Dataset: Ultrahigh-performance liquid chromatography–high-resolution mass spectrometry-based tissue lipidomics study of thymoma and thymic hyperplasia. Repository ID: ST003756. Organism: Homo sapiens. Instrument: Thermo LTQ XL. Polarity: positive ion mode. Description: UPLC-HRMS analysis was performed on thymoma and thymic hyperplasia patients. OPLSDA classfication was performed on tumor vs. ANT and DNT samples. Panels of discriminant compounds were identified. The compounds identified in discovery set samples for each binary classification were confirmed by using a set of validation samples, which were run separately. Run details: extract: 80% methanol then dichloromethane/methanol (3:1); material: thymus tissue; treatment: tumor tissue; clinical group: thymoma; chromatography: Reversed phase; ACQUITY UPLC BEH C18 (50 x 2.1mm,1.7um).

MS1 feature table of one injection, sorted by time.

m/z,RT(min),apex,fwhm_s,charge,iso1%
788.934,11.87,1.3e4,22,2,72
197.282,11.89,1.2e4,24,-,-
789.687,11.90,3.1e4,12,-,-
197.156,11.90,3.0e4,31,-,-
196.813,11.90,2.2e4,3,-,-
799.589,11.90,1.6e4,16,-,-
197.407,11.90,1.5e4,31,-,-
840.631,11.90,1.3e4,14,-,-
198.703,11.90,1.3e4,20,-,-
814.689,11.90,1.3e4,23,-,-
810.595,11.92,9.5e4,31,1,40
814.669,11.92,6.3e4,17,1,20
283.741,11.92,2.1e4,30,-,-
789.734,11.92,1.7e4,17,1,33
788.341,11.92,1.3e4,22,2,111
788.484,11.93,2.2e4,26,1,63
788.451,11.93,2.1e4,16,3,82
788.388,11.93,1.7e4,15,3,220
788.414,11.93,1.6e4,19,3,155
789.725,11.93,1.5e4,23,1,37
797.607,11.93,1.3e4,11,-,-
788.667,11.95,6.2e4,31,1,44
198.707,11.95,1.6e4,7,-,-
788.438,11.95,1.5e4,9,1,47
788.330,11.95,1.2e4,19,2,118
812.630,11.97,1.4e4,8,-,-
788.549,11.98,8.0e4,6,1,20
788.691,11.98,7.7e4,7,1,48
788.535,11.98,4.6e4,19,1,34
789.709,11.98,1.9e4,18,-,-
833.646,11.98,1.8e4,19,-,-
811.745,11.98,1.6e4,6,1,57
811.733,11.98,1.3e4,17,1,68
788.400,11.98,1.2e4,26,3,196
788.420,12.00,1.4e4,12,-,-
196.820,12.03,1.8e4,19,-,-
734.604,12.04,5.7e4,18,1,46
592.564,12.04,5.0e4,18,-,-
770.569,12.04,4.7e4,17,1,39
970.715,12.04,4.1e4,13,-,-
789.586,12.04,4.1e4,10,-,-
618.580,12.06,3.2e4,18,-,-
637.557,12.07,2.0e4,19,-,-
789.666,12.09,3.9e4,32,-,-
971.718,12.09,2.2e4,16,1,30
593.567,12.09,2.0e4,15,1,18
811.711,12.09,1.9e4,17,-,-
619.583,12.11,1.4e4,16,-,-
811.695,12.12,1.4e4,4,-,-
787.660,12.14,4.9e4,18,-,-
890.660,12.14,4.3e4,17,1,47
811.606,12.14,1.5e4,7,-,-
836.610,12.14,1.3e4,25,-,-
817.638,12.15,3.6e4,41,-,-
760.620,12.15,3.1e4,18,1,33
664.585,12.15,2.1e4,16,1,40
837.680,12.15,1.9e4,26,-,-
786.602,12.15,1.7e4,23,-,-
663.573,12.15,1.3e4,15,-,-
644.596,12.22,7.1e4,14,1,34
662.570,12.22,3.0e4,20,-,-
814.594,12.24,2.0e4,17,1,40
814.670,12.24,1.5e4,14,1,47
778.572,12.24,1.2e4,15,1,39
689.653,12.27,2.9e4,15,1,43
121.122,12.29,1.2e5,6,-,-
690.600,12.29,1.9e4,16,1,47
850.664,12.32,2.2e4,23,1,54
121.122,12.36,1.2e5,6,-,-
117.138,12.42,5.4e4,26,1,6
121.122,12.46,1.3e5,14,-,-
611.618,12.46,4.1e4,17,1,30
567.563,12.48,1.1e4,17,-,-
171.149,12.53,4.7e4,136,-,-
566.560,12.53,3.3e4,18,-,-
720.551,12.60,2.2e4,19,1,40
822.598,12.65,4.5e4,19,1,46
782.647,12.65,1.3e4,15,1,44
773.586,12.70,6.7e4,38,1,18
776.615,12.74,8.7e4,27,1,39
768.549,12.75,3.4e4,24,-,-
796.583,12.77,5.4e4,19,1,44
605.521,12.77,1.6e4,16,-,-
614.557,12.79,2.7e4,23,-,-
756.632,12.82,4.0e4,17,1,43
618.591,12.84,1.6e4,20,1,34
663.648,12.85,2.0e4,25,-,-
769.552,12.85,1.6e4,21,-,-
714.601,12.85,1.2e4,17,1,53
615.560,12.85,1.1e4,20,1,18
746.591,12.87,2.0e4,6,1,50
145.169,12.91,8.5e4,59,-,-
104.070,12.92,3.4e4,139,-,-
581.596,12.94,4.0e4,18,-,-
690.601,12.94,2.2e4,17,1,35
521.538,12.94,1.3e4,22,1,37
662.569,12.96,1.8e4,21,1,44
174.160,12.97,8.7e4,60,-,-
808.664,12.97,5.2e4,19,1,36
812.614,12.97,3.7e4,18,-,-
240.268,12.97,2.0e4,20,1,17
824.651,12.99,1.1e5,18,1,43
504.512,12.99,7.2e4,31,1,25
100.111,12.99,2.1e4,99,-,-
582.599,12.99,1.3e4,19,1,19
787.665,13.01,1.4e4,20,-,-
813.616,13.03,1.6e4,20,-,-
115.122,13.04,2.0e4,105,-,-
900.680,13.04,1.6e4,17,1,48
528.512,13.04,1.6e4,74,1,37
186.043,13.06,1.7e4,130,-,-
716.616,13.08,1.1e4,19,-,-
144.101,13.11,2.2e4,106,-,-
121.122,13.13,1.2e5,8,-,-
116.143,13.13,4.4e4,130,-,-
110.059,13.13,2.0e4,131,-,-
145.169,13.15,8.5e4,66,-,-
761.651,13.15,2.9e4,19,1,37
141.113,13.18,1.6e4,66,-,-
798.598,13.18,1.4e4,28,1,50
607.612,13.22,4.6e4,51,-,-
844.603,13.22,3.1e4,34,1,45
250.956,13.22,1.2e4,65,-,-
117.138,13.29,6.5e4,105,-,-
121.122,13.31,1.1e5,9,-,-
608.614,13.31,1.5e4,50,-,-
813.683,13.34,1.2e5,18,1,41
174.160,13.36,9.5e4,18,-,-
831.692,13.36,3.8e4,20,1,48
818.588,13.36,3.5e4,52,1,43
111.091,13.36,1.9e4,117,-,-
195.122,13.36,1.6e4,128,-,-
780.587,13.38,3.2e4,18,1,41
776.613,13.38,2.6e4,19,1,34
103.130,13.38,2.3e4,86,-,-
803.633,13.40,3.7e4,31,1,21
130.158,13.40,3.1e4,85,-,-
502.496,13.40,2.5e4,60,1,32
103.122,13.43,4.1e4,122,-,-
762.217,13.43,2.0e4,15,-,-
786.250,13.45,1.7e4,18,-,-
802.630,13.47,9.4e4,28,-,-
324.216,13.47,3.2e4,61,-,-
130.086,13.47,2.7e4,139,-,-
892.675,13.47,1.3e4,38,-,-
113.107,13.49,1.9e4,124,-,-
167.012,13.50,1.4e4,56,-,-
121.122,13.52,1.2e5,14,-,-
104.106,13.52,2.4e4,114,-,-
633.627,13.54,1.6e4,60,-,-
825.680,13.63,1.7e4,23,1,47
125.107,13.65,2.2e4,122,-,-
121.122,13.70,1.2e5,6,-,-
274.274,13.72,3.4e4,121,-,-
801.672,13.73,1.5e4,7,1,16
614.570,13.80,3.3e4,14,1,36
330.336,13.86,3.6e4,125,-,-
586.539,13.86,3.0e4,10,-,-
829.677,13.87,5.0e4,13,1,46
662.604,13.87,1.7e4,12,1,37
530.345,13.89,1.8e4,117,-,-
688.585,13.91,2.4e4,11,1,46
667.525,13.91,1.8e4,13,1,47
617.510,13.94,4.6e4,11,1,33
358.367,13.96,3.7e4,82,-,-
762.599,13.96,2.5e4,12,1,42
902.696,13.97,1.5e4,19,1,47
633.483,13.97,1.3e4,11,1,51
174.160,13.99,9.0e4,40,-,-
803.660,13.99,1.4e4,11,1,45
384.346,14.01,8.1e4,31,-,-
302.305,14.01,1.5e4,119,-,-
643.525,14.04,3.8e4,15,1,34
892.675,14.04,1.1e4,13,-,-
659.499,14.04,1.1e4,17,1,46
429.404,14.06,1.1e5,86,1,15
624.628,14.06,7.2e4,10,1,36
530.527,14.06,2.9e4,38,1,31
656.580,14.06,1.2e4,18,-,-
1134.784,14.07,2.0e4,10,1,64
730.572,14.09,3.0e4,10,1,42
552.569,14.09,2.8e4,9,1,33
780.587,14.09,1.1e4,11,1,55
436.341,14.11,9.3e4,80,1,15
221.060,14.11,1.8e4,18,-,-
596.596,14.11,1.3e4,26,-,-
760.583,14.13,2.6e4,57,1,48
798.598,14.13,2.3e4,11,1,45
828.689,14.14,2.1e4,8,1,40
708.509,14.16,3.6e4,14,1,43
824.613,14.16,1.8e4,11,-,-
544.455,14.16,1.8e4,25,1,34
692.616,14.18,2.8e4,7,1,49
516.424,14.18,2.1e4,31,-,-
664.586,14.19,6.7e4,7,1,41
595.612,14.21,2.2e4,6,-,-
640.575,14.21,2.0e4,13,-,-
506.527,14.23,1.6e4,7,1,40
630.617,14.24,3.7e4,7,1,38
762.635,14.26,1.8e4,9,1,49
